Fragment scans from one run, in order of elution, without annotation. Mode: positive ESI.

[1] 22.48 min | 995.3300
417.3309:19.49;473.1886:17.60;489.5705:17.37;490.4253:19.74;577.2759:21.45;629.5740:19.33;667.0533:21.04;715.9460:16.35;727.6185:28.15;741.7451:100.00
742.8828:31.12;822.1643:17.89;826.4925:16.99;833.3138:39.90;836.8704:45.82;845.8026:17.01;864.7000:21.85;867.2878:24.52;892.6656:16.92;896.8744:19.13
906.3010:27.45;907.1651:82.33;909.9759:25.10;910.8117:32.89;913.6593:26.57;914.9075:17.31;917.9374:39.80;934.5613:38.11;935.7433:71.00;936.8860:56.31
957.1683:30.24;958.8687:33.33;960.0721:30.92;976.8179:28.55;977.8277:49.48;978.7194:17.94

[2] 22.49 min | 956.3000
149.0444:1.08;163.0610:4.68;165.0566:1.70;207.0690:2.20;209.0667:1.69;221.0858:1.37;223.0643:6.08;224.0648:2.22;225.0599:1.74;237.0802:100.00
238.0806:43.85;239.0766:48.95;240.0777:9.52;241.0747:2.29;281.0522:1.57;301.0594:1.19;311.0992:4.54;312.1005:3.33;313.0959:3.32;357.0710:1.14

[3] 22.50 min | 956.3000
237.0591:6.04;238.0703:3.09;239.1111:2.99;683.2792:1.08;684.3596:1.34;685.2906:3.09;905.2011:1.34;906.4515:17.87;907.3505:100.00

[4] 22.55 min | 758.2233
147.0663:16.74;149.0455:56.79;167.0561:7.01;207.0333:8.77;209.0125:2.31;221.0853:49.37;223.0646:3.75;225.0439:27.15;239.0961:13.72;267.0001:5.85
281.0524:100.00;285.0108:11.99;295.1043:3.23;299.0629:68.90;324.9883:2.40;326.9672:11.45;341.0192:73.05;342.9984:1.20;344.9778:15.39;355.0714:46.09
359.0301:48.88;399.0083:1.24;400.9861:5.63;415.0385:57.76;418.9972:1.69;429.0903:18.18;460.9545:2.25;475.0056:7.07;503.1094:4.41

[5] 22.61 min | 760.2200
147.0663:23.28;149.0455:82.32;151.0424:10.16;167.0556:10.35;184.0741:19.20;207.0329:10.82;221.0852:58.59;222.0857:14.65;223.0806:13.20;225.0436:33.74
226.0437:7.45;239.0961:17.25;281.0524:100.00;282.0528:41.46;283.0496:41.58;285.0106:13.61;299.0628:62.45;300.0633:31.20;301.0603:26.22;341.0189:58.59
342.0193:31.27;343.0167:38.23;344.9766:13.32;345.9781:7.70;355.0712:39.70;356.0716:25.12;357.0689:23.36;359.0301:38.92;360.0310:23.50;361.0274:29.35
415.0388:35.77;416.0384:27.25;417.0357:38.26;429.0896:8.08;430.0903:7.98;431.0893:9.33

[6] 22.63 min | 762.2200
184.0387:7.64;281.0579:64.45;282.0345:50.68;283.0574:81.88;284.0986:25.81;285.0883:12.50;299.0516:11.78;300.0788:10.38;301.0673:16.26;302.0150:5.01
341.0531:5.60;342.0078:7.59;343.1202:11.39;344.0714:5.72;345.0916:4.16;355.0963:7.42;356.0784:6.92;357.0799:15.82;358.0836:7.04;359.1233:7.24
416.3632:4.61;417.1564:5.22;418.9871:4.84;429.0486:18.05;430.1439:24.62;431.1151:53.96;432.0916:31.32;433.1517:23.80;503.0981:16.36;504.1214:48.27
505.1485:100.00;506.1296:82.81;507.1194:76.66;638.6291:53.42;744.4391:14.26;745.2402:12.93

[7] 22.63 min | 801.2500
184.0324:100.00;185.0856:12.99;485.3481:1.04;518.3664:1.05;527.2421:1.41;547.5545:1.58;548.4121:1.38;549.3220:2.37;741.6136:2.42;742.9690:1.27
782.7007:17.19;783.6852:4.35

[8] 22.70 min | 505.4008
182.9735:7.41;197.1699:7.26;221.2754:13.99;225.2692:7.14;231.2206:10.93;235.2955:14.02;249.2799:12.68;253.0982:16.79;277.2348:7.10;281.1583:13.50
282.1205:6.37;283.1866:10.54;295.2359:5.72;329.3073:6.21;333.2684:5.87;361.0529:8.70;391.4459:6.58;395.0022:7.13;403.4127:5.40;407.3387:11.90
417.2878:12.17;420.1923:16.66;421.3110:6.44;429.3773:8.03;431.4035:17.18;443.4917:5.90;445.1357:28.89;446.2463:13.57;447.2283:32.31;459.2990:8.52
469.5221:10.01;470.3961:7.42;477.0168:8.90;487.4135:100.00;488.3868:53.98;497.0014:86.77

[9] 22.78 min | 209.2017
100.1046:35.40;110.1323:6.77;124.1390:25.27;126.1452:4.45;149.0695:57.80;150.8998:9.24;152.1747:60.90;163.2094:4.34;167.0618:39.82;167.9752:5.35
191.1884:100.00;206.2616:5.16

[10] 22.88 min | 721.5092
101.9516:51.19;125.9793:48.25;163.8010:41.93;184.0734:100.00;232.8114:50.60;523.7017:55.15;541.6558:56.52;544.4848:43.08;561.5461:47.91;591.2033:47.15
599.3469:53.32;655.6017:59.37;663.2890:45.23;692.6470:49.57;693.8218:62.10

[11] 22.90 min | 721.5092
255.1992:1.49;283.2002:1.58;357.0887:2.09;383.0787:1.77;387.1550:1.82;403.2611:1.78;411.1190:1.57;421.4192:1.55;423.2331:1.97;465.0425:1.56
469.3730:2.28;479.3528:1.56;491.2227:1.64;531.2914:1.75;533.2761:1.84;575.0586:4.02;591.3880:1.73;595.5520:1.70;605.3140:1.79;617.3956:1.64
633.3800:2.01;636.0796:3.39;636.9591:3.86;658.3339:1.58;661.3298:7.86;662.5599:3.75;663.4210:7.55;675.2403:1.56;677.5319:3.91;685.3406:3.27
686.2856:3.65;689.6921:3.44;702.7009:6.09;703.7492:14.45;704.6981:4.28;721.5039:100.00

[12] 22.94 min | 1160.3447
355.1241:21.90;423.8502:15.08;429.2380:49.22;532.5930:19.98;575.3364:27.17;753.8644:30.44;812.6838:37.84;813.7258:21.62;827.8836:16.09;832.7546:19.45
835.9566:16.97;836.7771:17.87;839.9560:31.30;852.9305:19.68;883.8340:30.44;898.6343:24.27;912.8543:17.88;941.8876:25.73;1011.6650:26.59;1018.0333:22.18
1024.9700:17.71;1029.9285:28.91;1032.7756:18.79;1043.9481:25.85;1060.8579:19.08;1061.5251:14.89;1100.7930:18.29;1101.8881:100.00;1107.7343:28.12;1112.1619:88.09
1118.8275:18.99;1123.0948:25.71;1125.3518:41.87;1126.5476:30.08;1142.8878:19.74;1144.0966:45.34

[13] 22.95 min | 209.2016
123.1122:1.08;124.0942:6.75;138.1645:2.63;139.1033:16.26;149.1158:12.61;151.1137:3.15;152.1213:17.40;153.1704:7.49;163.1195:2.39;167.1238:11.42
182.1615:28.84;191.0931:28.31;192.1933:14.94;192.8347:1.10;206.2422:2.27;209.2054:100.00

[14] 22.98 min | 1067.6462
731.2655:1.40;787.3339:16.09;843.3962:85.30;899.4586:100.00;955.5209:97.31;1011.5851:16.61

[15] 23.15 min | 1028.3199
237.0871:9.15;238.0813:3.25;239.0722:1.21;311.0971:1.61;682.2134:1.42;683.1813:1.73;755.1736:1.34;756.2548:2.50;757.2305:3.25;964.6071:1.06
976.5331:1.31;977.7498:14.12;978.5447:70.80;979.2928:100.00

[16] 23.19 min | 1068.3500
368.2763:1.02;418.3557:1.90;477.3322:1.06;498.1303:1.44;503.2128:2.80;572.3027:1.41;740.5254:2.68;759.4764:16.53;772.6457:1.82;784.5342:6.98
787.5117:26.22;812.5923:6.81;956.7460:10.39;1008.6749:2.23;1011.7383:9.78;1012.5915:100.00;1013.7697:2.43;1032.5698:3.26;1050.4624:1.08

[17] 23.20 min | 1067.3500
677.6874:1.23;955.5642:12.01;990.1100:1.09;1007.1256:1.30;1007.8115:1.55;1011.7201:100.00;1030.9462:1.42;1031.7296:1.14;1049.1089:1.57

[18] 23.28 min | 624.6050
141.0759:7.18;186.1344:8.94;283.3273:8.52;294.9474:9.35;296.1844:6.44;311.3890:12.59;349.1356:7.41;368.2593:11.61;382.3637:10.61;383.4269:7.92
402.3901:6.94;436.2940:11.21;452.2955:7.86;470.1000:7.78;477.0092:11.47;489.5222:8.65;492.3122:8.17;496.1949:7.07;502.9906:18.28;524.6880:12.95
535.1998:8.14;539.1301:7.21;540.0833:6.41;556.5610:7.60;561.4659:6.31;564.3669:29.61;565.3949:31.62;566.8494:14.41;568.4938:41.97;580.7510:7.43
588.2900:6.26;596.6013:19.79;602.6597:9.53;605.9650:18.07;606.6882:100.00;615.6182:67.95

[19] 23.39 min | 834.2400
147.0663:14.76;149.0454:49.36;151.0421:7.50;207.0330:6.91;221.0851:66.61;222.0857:14.71;223.0817:14.09;225.0438:23.65;226.0446:5.62;239.0961:16.17
266.9995:12.39;281.0522:52.95;282.0522:20.14;283.0493:22.79;285.0107:24.37;286.0107:8.95;287.0079:9.29;299.0627:38.26;300.0633:13.80;301.0602:14.80
341.0186:23.22;342.0195:12.13;343.0174:17.61;344.9776:6.94;355.0711:100.00;356.0719:48.58;357.0688:71.12;359.0299:18.06;360.0302:8.20;361.0274:10.02
400.9858:10.13;402.9839:9.65;415.0384:17.11;416.0386:12.92;417.0364:20.23;429.0897:5.85

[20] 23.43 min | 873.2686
371.1727:8.65;451.3545:10.90;539.5746:8.97;548.3102:11.21;551.3518:10.22;557.5190:18.37;589.5031:9.67;601.8469:11.49;617.3489:8.79;689.8063:9.38
710.5810:37.06;711.6671:17.95;723.0950:13.27;725.6875:8.76;743.2593:9.80;745.6053:12.90;749.7730:9.73;755.1022:15.48;785.3694:17.35;787.7721:19.38
788.5770:17.95;796.9190:16.62;798.7122:23.24;808.3173:11.43;812.8621:21.83;813.5540:100.00;814.4754:48.61;815.3997:10.98;826.6044:9.12;827.6863:15.38
836.8857:15.19;838.8747:25.33;843.5628:15.49;854.6866:82.32;855.7372:41.58;864.1884:8.55

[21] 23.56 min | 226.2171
72.1024:10.91;83.0429:2.50;86.0797:80.46;100.1196:100.00;126.0749:5.09;140.1688:9.07;141.0840:64.87;143.1351:2.21;150.1523:21.99;152.1940:2.09
155.1831:4.44;165.1674:2.82;166.1093:83.06;167.1827:76.28;168.1521:26.56;169.2064:11.13;180.1532:4.04;184.2103:9.99;185.0327:2.19;208.1298:20.04
209.1746:15.36

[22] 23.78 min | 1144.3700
331.2791:25.18;441.0502:16.18;475.4269:30.66;494.4197:41.05;495.0443:41.95;551.3250:25.50;567.2593:16.46;595.5122:53.66;599.5640:33.58;715.4127:39.06
798.7434:31.34;799.4814:37.23;801.5192:18.47;804.5635:29.84;809.8391:32.82;814.4674:37.75;831.2403:40.70;868.7468:22.68;871.8349:16.00;876.0851:26.76
923.6202:19.87;1016.9266:16.54;1028.7118:20.72;1043.7668:45.20;1044.9712:22.09;1059.9539:39.85;1062.0165:25.14;1069.1263:15.93;1083.1650:44.24;1083.9507:18.94
1084.9601:100.00;1086.2112:45.44;1087.0533:51.50;1087.8392:27.80;1114.1503:40.45;1126.4143:44.68

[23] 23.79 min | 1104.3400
237.1569:2.85;239.1202:2.14;759.2786:1.33;832.3640:2.11;833.4206:1.54;1053.3608:3.05;1054.5781:20.07;1055.3904:100.00

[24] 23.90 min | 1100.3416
237.0730:4.91;311.2736:1.15;521.2905:1.32;549.3684:1.07;607.1630:2.10;681.2308:1.46;755.5886:19.26;756.5749:2.13;788.7013:1.63;789.7308:2.58
790.6602:2.75;792.5535:2.03;815.6287:1.14;816.5908:1.09;829.2424:4.61;1015.4946:1.43;1016.7822:1.37;1037.6365:2.67;1042.0901:2.54;1042.8042:1.16
1049.7471:5.18;1050.7043:13.92;1051.3718:100.00;1062.4135:1.31;1070.8480:1.52;1074.9070:1.55;1082.1740:3.09;1082.9512:1.21;1087.9784:2.72

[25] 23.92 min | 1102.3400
237.0644:5.60;238.1355:2.57;239.1700:1.35;457.5077:1.36;460.1227:1.90;465.6757:2.36;486.1951:1.40;487.3555:2.14;755.7210:2.57;757.0684:2.65
758.4648:2.35;770.6252:1.48;773.6365:1.70;774.8400:2.79;818.7410:3.35;830.0029:2.90;831.5724:4.72;904.9343:1.65;925.3929:1.84;972.0686:1.62
974.3054:1.98;1001.7964:1.43;1017.4724:1.74;1041.9446:4.85;1042.9430:1.89;1044.3063:1.54;1045.4161:3.34;1052.0146:6.79;1053.3160:100.00;1066.2350:1.68
1075.4073:2.04;1076.9910:3.74;1077.9812:1.54;1084.0155:12.24;1085.0796:9.03;1093.5571:3.36

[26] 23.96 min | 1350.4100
414.9819:18.19;505.3592:17.17;682.5923:19.36;754.5419:21.79;899.4507:21.71;935.8793:16.56;1073.0870:16.71;1077.5740:19.87;1111.0299:17.84;1131.0110:25.49
1131.7695:35.28;1164.8674:93.09;1199.7773:16.91;1214.9946:30.92;1216.6489:16.90;1222.5590:28.39;1233.9738:41.88;1250.0457:41.94;1260.4847:19.75;1262.8156:36.56
1264.9641:44.01;1265.9417:49.28;1275.9763:33.10;1286.9537:21.77;1288.8413:32.20;1290.9387:32.79;1292.1429:43.25;1297.8181:23.29;1304.8044:16.95;1305.7617:25.02
1315.0427:54.26;1316.1393:41.34;1317.9490:30.43;1321.9469:16.60;1331.9119:100.00;1332.9568:94.52

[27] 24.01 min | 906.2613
147.0662:14.34;149.0454:48.29;167.0559:4.94;184.0739:6.34;207.0330:12.21;209.0120:3.83;221.0851:76.32;223.0646:1.55;225.0437:39.48;239.0958:21.75
266.9998:16.37;268.9801:1.54;281.0522:56.05;285.0107:30.37;295.1040:4.30;299.0626:37.16;324.9879:3.73;326.9663:6.28;339.0393:1.77;341.0189:86.43
342.9994:1.79;344.9777:7.80;355.0710:100.00;359.0298:64.31;400.9861:20.79;415.0379:19.40;418.9962:6.76;429.0900:26.76;460.9540:1.46;475.0045:5.70
489.0561:1.51;534.9695:1.71

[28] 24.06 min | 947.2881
98.9030:5.63;103.0294:5.83;163.1859:5.52;184.0740:100.00;186.0522:6.07;207.9075:6.45;256.7685:6.89;266.0741:5.74;368.7648:5.73;418.1839:6.78
446.2343:5.88;524.0366:6.59;533.3434:6.34;545.3924:6.72;646.5424:10.58;663.9164:6.92;747.5244:7.01;814.1700:5.96;827.3044:6.49;856.2925:5.55
868.2548:6.04

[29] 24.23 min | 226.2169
100.1188:100.00;127.1553:3.31;141.1535:48.11;143.1748:4.49;150.1724:16.34;152.1957:3.04;165.2101:2.00;166.1534:86.88;167.1741:60.11;168.2170:25.21
169.1533:6.96;180.1989:2.84;184.9922:1.84;208.1356:23.93;209.1898:10.75

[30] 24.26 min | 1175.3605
146.9303:6.30;163.8204:6.68;217.8991:8.33;223.0634:10.99;237.0800:100.00;238.0814:29.27;268.8411:6.49;292.0622:6.57;311.1030:8.15;325.2608:6.11
354.0687:6.09;438.9454:6.71;494.9828:6.68;525.8145:8.03;538.1247:8.37;543.8331:8.01;578.0322:7.42;852.3698:6.43;956.7524:6.40

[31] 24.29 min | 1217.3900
863.8999:18.21;922.3473:37.68;1033.2489:16.86;1051.2942:9.28;1067.2791:100.00;1074.2828:8.97;1097.9369:52.59;1099.1781:31.84;1132.8744:79.50;1157.3390:31.89
1158.0474:22.74;1159.0150:17.24;1163.7665:17.24;1165.8550:8.45;1185.7744:50.63;1196.7847:25.49;1198.1511:24.16;1199.9573:8.60;1201.1097:55.98

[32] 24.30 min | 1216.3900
499.3837:19.21;519.3006:21.61;546.4707:41.23;617.9209:23.29;640.3440:39.19;789.8417:23.08;813.4043:8.26;853.0717:47.98;868.9327:20.97;932.7263:12.41
961.7690:30.42;976.7930:32.04;1028.9368:17.89;1049.1149:40.99;1095.9058:6.44;1098.0544:66.71;1131.3756:41.31;1132.1145:44.56;1142.2145:28.73;1154.0236:80.32
1156.1227:49.29;1156.9474:46.11;1157.9362:100.00;1178.2042:62.06;1179.0149:33.85;1180.6572:26.07;1183.8124:15.93;1186.9525:25.62;1198.0594:62.66;1199.0460:64.64

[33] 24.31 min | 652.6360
169.0944:4.95;311.3516:12.73;363.3763:5.84;365.1181:10.80;367.9844:10.73;369.2848:8.03;385.4436:5.02;397.4095:6.98;398.4368:4.18;453.1819:5.23
467.2112:6.91;537.1124:4.96;540.3490:5.61;556.0361:5.89;564.5793:5.99;565.5007:10.66;567.6930:7.44;578.4323:4.60;592.6622:24.86;594.4743:13.89
633.7487:9.53;634.6585:50.33;635.4942:100.00

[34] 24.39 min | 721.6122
217.0563:8.22;351.2907:25.88;469.3373:83.59;470.0771:1.73;603.5468:100.00;604.3071:2.29;703.6351:2.08

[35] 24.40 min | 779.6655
144.1092:100.00;212.9777:71.49;274.2032:75.87;294.6919:86.37;406.0234:93.70;507.9189:84.84;520.4161:80.98;599.4813:80.58;660.5106:80.52;739.3076:78.19

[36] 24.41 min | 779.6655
495.2510:1.01;719.5898:1.51;721.6385:100.00;743.8524:1.57;744.6567:11.38;747.6127:6.30;761.0071:1.74;761.7447:8.31;762.6361:4.97

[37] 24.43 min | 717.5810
198.9989:18.87;451.3064:70.36;465.2647:100.00;699.7527:1.12

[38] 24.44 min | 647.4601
147.1177:0.81;189.1648:0.81;291.1158:0.74;347.1790:4.32;348.1825:0.50;385.2310:1.46;403.2415:1.35;441.2939:12.22;442.2973:2.17;591.3995:3.10
592.4030:0.78;647.4617:100.00

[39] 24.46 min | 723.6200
217.0699:8.37;218.0717:1.38;351.2968:19.07;352.3113:14.70;353.2952:2.17;469.4228:45.34;470.3955:61.96;471.3596:9.76;603.1025:3.16;603.9009:26.10
604.6450:100.00;605.5675:18.60;704.6923:2.50;705.7108:1.11

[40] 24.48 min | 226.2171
72.1005:6.65;83.1001:3.97;100.1355:84.06;101.0820:1.77;128.0692:3.18;136.0770:2.52;141.1573:43.96;142.1428:2.18;165.1362:4.21;166.1240:100.00
167.1819:71.23;168.2175:21.13;180.1288:2.20;184.2210:8.46;185.0656:2.23;208.2427:24.86

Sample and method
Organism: Homo sapiens
Acquired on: LTQ Velos ETD
Sample: clinical group: reference population (no known metabolic disease); material: cerebrospinal fluid; method: lipidomics LC-MS/MS positive mode
Study: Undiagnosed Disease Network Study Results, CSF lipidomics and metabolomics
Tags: metabolomics, lipidomics, rare disease, undiagnosed diseases, cerebrospinal fluid
